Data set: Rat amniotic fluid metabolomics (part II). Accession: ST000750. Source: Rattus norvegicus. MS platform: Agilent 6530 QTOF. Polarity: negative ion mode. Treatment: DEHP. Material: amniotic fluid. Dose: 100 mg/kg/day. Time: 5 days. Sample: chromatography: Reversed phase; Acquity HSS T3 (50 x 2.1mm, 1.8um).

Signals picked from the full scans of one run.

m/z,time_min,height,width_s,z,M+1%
222.841,29.08,8.8e2,3,-,-
482.871,29.09,9.1e2,5,-,-
298.866,29.10,9.0e2,4,-,-
260.904,29.11,1.1e3,6,-,-
298.861,29.11,1.0e3,22,-,-
379.268,29.12,1.9e3,110,-,-
346.900,29.13,9.4e2,17,-,-
231.869,29.14,1.2e3,16,-,-
172.872,29.15,9.1e2,15,-,-
195.852,29.15,9.0e2,4,-,-
138.895,29.16,1.2e3,16,-,-
207.924,29.16,8.5e2,6,-,-
222.847,29.17,9.2e2,6,-,-
550.860,29.18,9.3e2,11,-,-
203.887,29.19,1.3e3,3,-,-
192.928,29.19,1.2e3,8,-,-
285.881,29.20,1.1e3,8,-,-
137.894,29.20,8.4e2,13,-,-
967.006,29.21,9.0e2,72,-,-
328.887,29.21,8.9e2,7,-,-
289.831,29.21,8.5e2,44,-,-
218.959,29.21,1.6e3,12,-,-
260.899,29.23,1.1e3,5,-,-
612.828,29.23,8.5e2,11,-,-
102.952,29.25,2.8e3,7,-,-
222.842,29.26,9.7e2,9,-,-
440.888,29.26,1.2e3,35,-,-
245.893,29.26,8.8e2,24,-,-
271.838,29.27,8.6e2,8,-,-
684.607,29.28,3.4e3,9,1,44
174.878,29.28,1.0e3,13,-,-
482.875,29.28,1.0e3,9,-,-
368.888,29.28,8.6e2,19,-,-
284.877,29.29,3.8e3,6,-,-
694.637,29.29,2.7e3,9,1,50
195.851,29.30,9.1e2,5,-,-
154.897,29.30,8.8e2,44,-,-
138.895,29.31,1.1e3,8,-,-
231.872,29.32,1.1e3,9,-,-
190.901,29.34,1.0e3,7,-,-
104.953,29.34,8.4e2,27,-,-
158.892,29.35,1.3e3,15,-,-
102.952,29.36,2.5e3,7,-,-
102.933,29.38,3.5e3,7,1,11
231.869,29.38,1.2e3,16,-,-
248.966,29.38,1.2e3,4,-,-
260.900,29.44,1.4e3,8,-,-
222.842,29.44,9.9e2,15,-,-
298.862,29.45,1.0e3,21,-,-
482.876,29.46,1.2e3,40,-,-
246.888,29.46,8.7e2,23,-,-
137.894,29.47,8.7e2,15,-,-
207.924,29.48,1.0e3,8,-,-
173.928,29.50,2.5e3,44,-,-
256.236,29.51,9.1e2,41,-,-
246.886,29.52,9.0e2,6,-,-
138.897,29.54,9.1e2,17,-,-
182.900,29.54,9.0e2,15,-,-
215.919,29.55,8.6e2,9,-,-
173.927,29.57,2.3e3,24,-,-
232.914,29.57,1.5e3,19,-,-
245.891,29.57,9.2e2,5,-,-
278.907,29.61,1.1e3,4,-,-
184.907,29.62,9.1e2,7,-,-
259.871,29.64,1.1e3,20,-,-
268.868,29.64,9.2e2,5,-,-
983.995,29.67,8.6e2,70,-,-
508.874,29.68,8.9e2,20,-,-
285.878,29.71,1.4e3,35,-,-
138.896,29.71,9.1e2,8,-,-
102.940,29.73,3.7e3,5,-,-
190.905,29.73,8.9e2,11,-,-
207.922,29.75,9.6e2,14,-,-
271.836,29.76,9.9e2,9,-,-
285.878,29.84,1.3e3,11,-,-
138.892,29.84,9.2e2,4,-,-
115.952,29.86,1.0e3,7,-,-
284.924,29.86,1.6e3,5,-,-
278.908,29.87,9.5e2,9,-,-
440.894,29.90,8.7e2,3,-,-
189.914,29.91,8.4e2,6,-,-
260.902,29.91,1.1e3,9,-,-
102.941,29.92,3.4e3,6,-,-
138.895,29.96,1.1e3,8,-,-
